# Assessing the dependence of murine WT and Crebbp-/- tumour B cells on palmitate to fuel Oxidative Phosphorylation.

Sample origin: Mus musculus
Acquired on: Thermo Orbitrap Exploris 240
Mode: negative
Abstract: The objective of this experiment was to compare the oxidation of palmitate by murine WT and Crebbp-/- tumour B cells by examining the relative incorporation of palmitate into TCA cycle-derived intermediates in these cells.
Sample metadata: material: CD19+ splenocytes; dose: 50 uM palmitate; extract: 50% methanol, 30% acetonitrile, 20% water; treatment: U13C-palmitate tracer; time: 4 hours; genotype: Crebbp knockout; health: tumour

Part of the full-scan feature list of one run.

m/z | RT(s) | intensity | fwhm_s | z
345.010 | 528 | 9.0e4 | 8 | -
171.041 | 528 | 5.4e4 | 8 | -
328.925 | 528 | 3.6e4 | 22 | -
253.050 | 529 | 1.1e5 | 8 | -
203.067 | 529 | 1.0e5 | 10 | -
255.057 | 529 | 4.0e4 | 7 | -
80.012 | 529 | 3.9e4 | 51 | -
80.917 | 529 | 3.8e4 | 28 | -
307.166 | 529 | 3.6e4 | 38 | -
294.050 | 530 | 1.7e5 | 8 | -
258.038 | 530 | 9.2e4 | 7 | -
406.902 | 530 | 5.0e4 | 21 | -
326.039 | 530 | 4.6e4 | 9 | -
313.044 | 531 | 4.2e5 | 7 | 1
839.145 | 531 | 6.3e4 | 7 | -
652.045 | 531 | 4.0e4 | 7 | -
628.057 | 532 | 2.5e5 | 8 | 1
630.063 | 532 | 1.8e5 | 8 | 1
302.533 | 532 | 1.3e5 | 8 | 2
165.058 | 532 | 1.0e5 | 12 | -
303.537 | 532 | 9.7e4 | 7 | 2
251.004 | 532 | 6.9e4 | 7 | -
650.039 | 532 | 5.6e4 | 7 | -
335.026 | 532 | 5.3e4 | 7 | -
817.163 | 532 | 5.1e4 | 7 | -
401.006 | 532 | 4.9e4 | 10 | -
168.991 | 532 | 4.4e4 | 8 | -
411.089 | 532 | 4.4e4 | 22 | -
170.102 | 532 | 4.1e4 | 20 | -
90.971 | 533 | 2.3e5 | 39 | -
239.017 | 533 | 2.2e5 | 16 | -
151.043 | 533 | 2.0e5 | 7 | -
150.040 | 533 | 1.4e5 | 7 | -
210.029 | 533 | 9.3e4 | 6 | -
841.152 | 533 | 5.4e4 | 7 | -
152.047 | 533 | 5.2e4 | 7 | -
232.010 | 533 | 4.4e4 | 6 | -
819.169 | 533 | 4.3e4 | 7 | -
246.968 | 533 | 4.1e4 | 7 | -
156.943 | 534 | 8.2e4 | 21 | -
342.134 | 534 | 3.9e4 | 28 | -
74.994 | 535 | 5.9e4 | 35 | -
162.960 | 535 | 5.1e4 | 22 | -
243.028 | 536 | 1.2e5 | 8 | -
134.047 | 536 | 9.1e4 | 29 | -
312.011 | 536 | 7.8e4 | 22 | -
461.160 | 536 | 4.5e4 | 43 | -
444.199 | 536 | 4.1e4 | 34 | -
239.034 | 537 | 2.9e5 | 8 | -
266.038 | 537 | 4.6e4 | 23 | -
78.919 | 537 | 4.0e4 | 37 | -
261.016 | 537 | 3.9e4 | 6 | -
172.993 | 537 | 3.8e4 | 42 | -
659.093 | 537 | 8.6e4 | 7 | -
193.035 | 537 | 7.0e4 | 15 | -
463.969 | 537 | 5.3e4 | 5 | -
272.883 | 538 | 5.8e5 | 4 | -
195.906 | 538 | 4.1e5 | 8 | -
448.004 | 538 | 3.5e5 | 7 | 1
192.911 | 538 | 1.5e5 | 6 | -
637.110 | 538 | 1.4e5 | 7 | 1
469.986 | 538 | 6.5e4 | 6 | -
118.918 | 538 | 4.0e4 | 43 | -
147.021 | 539 | 7.3e5 | 5 | -
611.005 | 539 | 7.7e4 | 4 | -
200.033 | 539 | 5.9e4 | 8 | -
351.037 | 539 | 5.8e4 | 4 | -
179.056 | 540 | 3.7e5 | 9 | -
148.024 | 540 | 3.2e5 | 7 | -
589.023 | 540 | 2.4e5 | 9 | -
329.055 | 540 | 1.6e5 | 6 | -
503.999 | 540 | 1.4e5 | 12 | -
201.986 | 540 | 1.2e5 | 6 | -
150.031 | 540 | 9.6e4 | 6 | -
778.129 | 540 | 6.7e4 | 6 | -
235.962 | 540 | 6.3e4 | 6 | -
179.991 | 540 | 5.5e4 | 7 | -
373.081 | 540 | 5.2e4 | 7 | -
217.072 | 540 | 4.2e4 | 40 | -
562.188 | 540 | 3.9e4 | 9 | -
800.112 | 540 | 3.7e4 | 4 | -
146.018 | 541 | 3.6e5 | 7 | -
295.966 | 541 | 3.2e5 | 9 | -
102.028 | 541 | 2.3e5 | 8 | -
149.028 | 541 | 2.1e5 | 7 | -
161.994 | 541 | 1.9e5 | 10 | -
103.031 | 541 | 1.5e5 | 7 | -
104.034 | 541 | 9.3e4 | 6 | -
466.002 | 541 | 9.0e4 | 13 | -
324.995 | 541 | 8.0e4 | 7 | -
313.977 | 541 | 7.0e4 | 8 | -
103.004 | 541 | 6.7e4 | 21 | -
180.004 | 541 | 5.5e4 | 9 | -
340.960 | 541 | 4.6e4 | 7 | -
380.990 | 541 | 4.2e4 | 7 | -
223.994 | 541 | 4.2e4 | 7 | -
752.025 | 541 | 4.1e4 | 4 | -
346.977 | 541 | 4.0e4 | 7 | -
536.083 | 541 | 3.8e4 | 7 | -
399.940 | 541 | 3.7e4 | 7 | -
217.989 | 542 | 4.5e5 | 8 | -
708.061 | 542 | 2.5e5 | 7 | 1
567.041 | 542 | 1.9e5 | 8 | 1
514.101 | 542 | 1.4e5 | 8 | -
730.043 | 542 | 1.1e5 | 8 | -
655.120 | 542 | 9.0e4 | 6 | -
361.007 | 542 | 6.6e4 | 8 | -
399.046 | 542 | 6.6e4 | 8 | -
871.063 | 542 | 6.5e4 | 6 | -
323.078 | 542 | 6.1e4 | 8 | -
229.012 | 542 | 5.4e4 | 12 | -
481.979 | 542 | 5.4e4 | 8 | -
464.048 | 542 | 4.2e4 | 6 | -
160.025 | 542 | 4.1e4 | 9 | -
373.944 | 542 | 4.1e4 | 7 | -
194.997 | 543 | 2.8e5 | 155 | -
849.080 | 543 | 1.6e5 | 7 | -
318.978 | 543 | 1.0e5 | 8 | -
195.969 | 543 | 1.0e5 | 9 | -
320.075 | 543 | 1.0e5 | 7 | -
459.997 | 543 | 9.5e4 | 7 | -
607.033 | 543 | 9.3e4 | 6 | -
260.089 | 543 | 5.8e4 | 8 | -
796.140 | 543 | 5.5e4 | 6 | -
391.954 | 543 | 4.9e4 | 7 | -
286.010 | 543 | 4.1e4 | 31 | -
347.040 | 544 | 7.0e5 | 8 | 1
340.998 | 544 | 4.2e5 | 7 | -
422.050 | 544 | 3.8e5 | 6 | -
704.088 | 544 | 3.6e5 | 6 | 1
563.069 | 544 | 2.7e5 | 6 | -
585.051 | 544 | 2.7e5 | 6 | -
845.107 | 544 | 2.4e5 | 5 | -
492.119 | 544 | 2.1e5 | 8 | -
726.071 | 544 | 1.9e5 | 6 | -
633.138 | 544 | 1.6e5 | 6 | 1
466.014 | 544 | 1.3e5 | 7 | -
133.014 | 544 | 1.2e5 | 14 | -
867.090 | 544 | 1.2e5 | 6 | -
774.157 | 544 | 1.1e5 | 7 | -
165.058 | 544 | 9.5e4 | 6 | -
464.006 | 544 | 9.3e4 | 6 | -
748.054 | 544 | 6.2e4 | 6 | -
318.987 | 544 | 5.9e4 | 7 | -
601.015 | 544 | 4.9e4 | 6 | -
359.008 | 544 | 4.5e4 | 5 | -
426.003 | 544 | 4.4e4 | 12 | -
201.052 | 544 | 3.7e4 | 5 | -
742.035 | 544 | 3.6e4 | 4 | -
444.032 | 545 | 6.2e5 | 7 | 1
488.059 | 545 | 2.0e5 | 7 | 1
303.001 | 545 | 7.4e4 | 7 | -
179.992 | 545 | 5.7e4 | 7 | -
241.960 | 545 | 5.0e4 | 8 | -
353.095 | 545 | 4.7e4 | 9 | -
487.075 | 545 | 3.8e4 | 6 | -
163.025 | 546 | 6.5e4 | 15 | -
485.988 | 546 | 4.8e4 | 6 | -
219.062 | 546 | 3.9e4 | 6 | -
219.978 | 547 | 1.8e5 | 10 | -
520.027 | 547 | 9.9e4 | 4 | -
542.009 | 547 | 9.6e4 | 4 | -
802.066 | 547 | 8.4e4 | 3 | -
333.059 | 548 | 5.2e5 | 5 | -
297.956 | 548 | 3.0e5 | 4 | -
259.971 | 548 | 3.0e5 | 5 | -
400.990 | 548 | 2.9e5 | 4 | -
195.906 | 548 | 2.4e5 | 4 | -
379.008 | 548 | 1.4e5 | 5 | -
431.039 | 548 | 1.2e5 | 20 | -
165.058 | 548 | 1.1e5 | 12 | -
449.077 | 548 | 9.0e4 | 4 | -
275.936 | 548 | 4.5e4 | 11 | -
335.966 | 549 | 3.5e5 | 6 | -
357.947 | 549 | 2.8e5 | 4 | -
574.962 | 549 | 2.1e5 | 4 | -
455.924 | 549 | 1.9e5 | 3 | -
694.921 | 549 | 1.7e5 | 3 | -
314.880 | 549 | 1.5e5 | 3 | -
445.017 | 549 | 1.3e5 | 4 | -
665.018 | 549 | 1.2e5 | 4 | -
476.985 | 549 | 1.2e5 | 4 | -
547.054 | 549 | 9.3e4 | 4 | -
421.005 | 549 | 5.5e4 | 5 | -
643.958 | 549 | 5.4e4 | 10 | -
523.999 | 549 | 7.2e5 | 8 | -
672.939 | 549 | 3.7e5 | 4 | -
770.916 | 549 | 2.8e5 | 4 | -
555.865 | 549 | 1.9e5 | 5 | -
651.879 | 549 | 1.7e5 | 4 | -
96.960 | 549 | 1.6e5 | 4 | -
553.901 | 549 | 1.2e5 | 3 | -
433.942 | 550 | 4.8e5 | 6 | -
197.895 | 550 | 3.9e5 | 5 | -
178.884 | 550 | 2.7e5 | 5 | -
621.976 | 550 | 2.6e5 | 20 | -
653.842 | 550 | 1.5e5 | 5 | -
749.856 | 550 | 1.5e5 | 4 | -
198.893 | 550 | 1.0e5 | 4 | -
868.893 | 550 | 9.8e4 | 5 | -
751.819 | 550 | 8.3e4 | 5 | -
776.861 | 550 | 7.4e4 | 8 | -
840.984 | 550 | 6.0e4 | 6 | -
96.981 | 550 | 4.0e4 | 9 | -
307.007 | 550 | 3.8e4 | 16 | -
629.896 | 551 | 6.1e5 | 7 | -
73.030 | 551 | 5.3e5 | 7 | -
727.873 | 551 | 4.4e5 | 6 | -
825.850 | 551 | 2.2e5 | 6 | -
804.330 | 551 | 1.7e5 | 6 | -
755.341 | 551 | 1.3e5 | 9 | -
719.953 | 551 | 1.2e5 | 20 | -
717.343 | 551 | 1.0e5 | 3 | -
132.946 | 551 | 7.4e4 | 4 | -
706.352 | 551 | 6.4e4 | 5 | -
847.832 | 551 | 6.1e4 | 5 | -
849.796 | 551 | 5.5e4 | 8 | -
827.293 | 551 | 4.9e4 | 9 | -
138.020 | 551 | 4.3e4 | 41 | -
181.087 | 551 | 3.9e4 | 6 | -
811.895 | 551 | 3.8e4 | 6 | -
194.940 | 552 | 2.4e5 | 5 | -
398.886 | 552 | 1.6e5 | 16 | -
853.317 | 552 | 1.5e5 | 7 | -
490.881 | 552 | 1.3e5 | 11 | -
816.302 | 552 | 5.5e4 | 16 | -
232.893 | 552 | 4.5e4 | 5 | -
166.066 | 552 | 4.2e4 | 13 | -
194.908 | 552 | 3.9e4 | 10 | -
98.025 | 553 | 6.1e5 | 6 | -
174.947 | 553 | 4.3e5 | 11 | -
880.785 | 553 | 2.6e5 | 10 | -
392.904 | 553 | 1.9e5 | 17 | -
140.025 | 553 | 1.7e5 | 127 | -
815.319 | 553 | 7.6e4 | 6 | -
420.021 | 553 | 6.9e4 | 7 | -
140.035 | 553 | 6.4e4 | 40 | -
803.294 | 553 | 6.0e4 | 7 | -
686.835 | 553 | 5.9e4 | 11 | -
634.745 | 553 | 5.8e4 | 11 | -
495.867 | 553 | 5.7e4 | 11 | -
165.021 | 553 | 5.3e4 | 6 | -
217.066 | 553 | 5.0e4 | 84 | -
782.808 | 554 | 5.4e5 | 10 | -
840.310 | 554 | 4.1e5 | 8 | 1
513.822 | 554 | 2.4e5 | 18 | -
742.333 | 554 | 2.1e5 | 10 | 1
588.858 | 554 | 1.1e5 | 9 | -
73.231 | 554 | 7.1e4 | 11 | -
831.796 | 554 | 6.2e4 | 5 | -
310.053 | 554 | 5.1e4 | 122 | -
784.812 | 554 | 5.0e4 | 7 | -
76.040 | 554 | 3.6e4 | 66 | -
791.322 | 555 | 4.1e5 | 9 | 1
322.045 | 555 | 2.1e5 | 9 | -
889.298 | 555 | 1.6e5 | 6 | -
78.960 | 555 | 1.0e5 | 5 | -
226.929 | 555 | 7.0e4 | 17 | -
732.722 | 555 | 6.0e4 | 16 | -
127.051 | 555 | 4.7e4 | 105 | -
397.890 | 555 | 4.5e4 | 17 | -
312.060 | 555 | 4.4e4 | 13 | -
474.813 | 555 | 4.2e4 | 7 | -
895.918 | 555 | 3.8e4 | 10 | -
197.895 | 556 | 4.0e5 | 4 | -
178.884 | 556 | 3.0e5 | 4 | -
133.014 | 556 | 3.0e5 | 4 | -
496.863 | 556 | 1.7e5 | 19 | -
514.827 | 556 | 1.6e5 | 20 | -
176.932 | 556 | 1.2e5 | 10 | -
292.934 | 556 | 1.2e5 | 10 | -
839.363 | 556 | 7.3e4 | 15 | -
195.997 | 556 | 4.2e4 | 90 | -
167.071 | 556 | 4.2e4 | 32 | -
298.858 | 557 | 2.2e5 | 16 | -
790.375 | 557 | 1.3e5 | 6 | -
767.314 | 557 | 6.6e4 | 11 | -
185.112 | 557 | 5.7e4 | 25 | -
280.848 | 557 | 5.5e4 | 12 | -
756.783 | 557 | 5.1e4 | 19 | -
744.810 | 557 | 5.0e4 | 11 | -
154.051 | 557 | 4.6e4 | 198 | -
820.755 | 557 | 4.6e4 | 23 | -
99.028 | 557 | 4.5e4 | 232 | -
135.021 | 558 | 4.3e5 | 3 | -
708.776 | 558 | 1.1e5 | 14 | -
288.997 | 558 | 5.9e4 | 32 | -
118.041 | 558 | 4.4e4 | 114 | -
173.082 | 558 | 4.0e4 | 208 | -
328.982 | 558 | 4.0e4 | 46 | -
73.030 | 559 | 5.6e5 | 7 | -
806.753 | 559 | 1.6e5 | 16 | -
316.869 | 559 | 1.6e5 | 19 | -
514.819 | 559 | 1.2e5 | 15 | -
793.799 | 559 | 8.5e4 | 13 | -
741.386 | 559 | 4.6e4 | 10 | -
111.045 | 559 | 3.7e4 | 83 | -
699.965 | 560 | 1.6e5 | 28 | -
804.791 | 560 | 1.5e5 | 16 | -
797.942 | 560 | 1.0e5 | 23 | -
842.787 | 560 | 7.0e4 | 12 | -
391.905 | 560 | 4.9e4 | 13 | -
852.282 | 560 | 4.0e4 | 10 | -
512.832 | 561 | 8.3e4 | 14 | -
430.993 | 561 | 5.6e4 | 107 | -
160.061 | 561 | 4.2e4 | 8 | -
87.027 | 561 | 4.1e4 | 20 | -
163.025 | 561 | 3.8e4 | 49 | -
144.067 | 561 | 3.6e4 | 209 | -
652.756 | 561 | 1.0e5 | 27 | -
510.859 | 562 | 7.1e5 | 34 | -
706.814 | 562 | 2.4e5 | 25 | -
611.799 | 562 | 1.2e5 | 20 | -
78.960 | 562 | 1.2e5 | 13 | -
612.803 | 562 | 1.1e5 | 22 | -
722.778 | 562 | 8.1e4 | 25 | -
232.998 | 562 | 7.3e4 | 8 | -
231.994 | 562 | 5.8e4 | 13 | -
526.834 | 562 | 5.0e4 | 31 | -
768.756 | 562 | 4.0e4 | 15 | -
234.001 | 562 | 3.9e4 | 9 | -
98.025 | 563 | 6.6e5 | 16 | -
137.028 | 563 | 4.5e5 | 10 | -
117.010 | 563 | 2.9e5 | 7 | -
116.007 | 563 | 1.9e5 | 9 | -
738.984 | 563 | 8.7e4 | 7 | -
641.007 | 563 | 5.2e4 | 6 | -
73.021 | 563 | 4.5e4 | 7 | -
512.863 | 563 | 3.9e4 | 29 | -
158.082 | 563 | 3.7e4 | 16 | -
213.150 | 563 | 3.6e4 | 22 | -
608.836 | 564 | 4.3e5 | 30 | -
118.014 | 564 | 1.5e5 | 7 | -
543.030 | 564 | 6.6e4 | 6 | -
119.017 | 564 | 5.8e4 | 11 | -
72.017 | 564 | 5.4e4 | 6 | -
602.992 | 564 | 5.2e4 | 36 | -
836.961 | 564 | 5.1e4 | 7 | -
805.772 | 564 | 4.7e4 | 19 | -
726.769 | 564 | 4.0e4 | 14 | -
230.991 | 565 | 1.7e5 | 11 | -
727.112 | 565 | 8.9e4 | 6 | -
292.913 | 565 | 7.1e4 | 12 | -
105.019 | 565 | 3.8e4 | 18 | -
87.009 | 566 | 3.6e5 | 350 | -
629.135 | 566 | 2.1e5 | 8 | 1
510.847 | 566 | 1.4e5 | 36 | -
750.733 | 566 | 5.6e4 | 15 | -
681.769 | 566 | 4.8e4 | 19 | -
669.797 | 566 | 4.8e4 | 20 | -
816.762 | 566 | 4.7e4 | 13 | -
211.010 | 566 | 4.4e4 | 252 | -
741.935 | 566 | 4.0e4 | 32 | -
817.744 | 566 | 3.6e4 | 9 | -
170.997 | 567 | 5.1e5 | 12 | -
601.988 | 567 | 4.8e5 | 36 | -
826.772 | 567 | 6.1e4 | 16 | -
828.735 | 567 | 6.1e4 | 27 | -
624.800 | 568 | 1.9e5 | 32 | -
168.991 | 568 | 8.1e4 | 7 | -
767.774 | 568 | 5.4e4 | 20 | -
454.976 | 568 | 4.8e4 | 7 | -
628.792 | 568 | 4.7e4 | 18 | -
266.968 | 568 | 4.6e4 | 7 | -
407.038 | 568 | 3.6e4 | 47 | -
73.030 | 569 | 5.9e5 | 7 | -
259.022 | 569 | 2.2e5 | 8 | -
356.999 | 569 | 1.5e5 | 9 | -
572.790 | 569 | 9.4e4 | 27 | -
117.056 | 569 | 3.7e4 | 45 | -
821.888 | 569 | 3.7e4 | 18 | -
197.895 | 570 | 7.0e5 | 4 | -
178.884 | 570 | 5.7e5 | 4 | -
194.900 | 570 | 2.9e5 | 4 | -
198.893 | 570 | 1.8e5 | 7 | -
428.856 | 570 | 1.1e5 | 26 | -
730.759 | 570 | 9.8e4 | 25 | -
728.796 | 570 | 9.5e4 | 34 | -
718.786 | 570 | 6.5e4 | 16 | -
414.886 | 570 | 5.4e4 | 37 | -
412.870 | 571 | 1.3e5 | 50 | -
436.828 | 571 | 7.1e4 | 35 | -
677.780 | 571 | 4.5e4 | 15 | -
141.019 | 571 | 4.0e4 | 46 | -
135.093 | 572 | 5.2e5 | 232 | -
526.823 | 572 | 1.6e5 | 35 | -
304.992 | 572 | 1.1e5 | 9 | -
535.037 | 572 | 1.0e5 | 7 | -
304.982 | 572 | 4.2e4 | 16 | -
480.982 | 572 | 4.2e4 | 7 | -
643.958 | 572 | 4.2e4 | 21 | -
744.760 | 572 | 4.0e4 | 33 | -
504.011 | 573 | 5.4e5 | 50 | -
432.856 | 573 | 2.2e5 | 44 | -
474.813 | 573 | 8.6e4 | 36 | -
402.968 | 573 | 4.6e4 | 11 | -
752.741 | 573 | 4.3e4 | 20 | -
96.972 | 574 | 1.5e5 | 23 | -
289.033 | 574 | 7.2e4 | 11 | -
152.986 | 574 | 6.7e4 | 6 | -
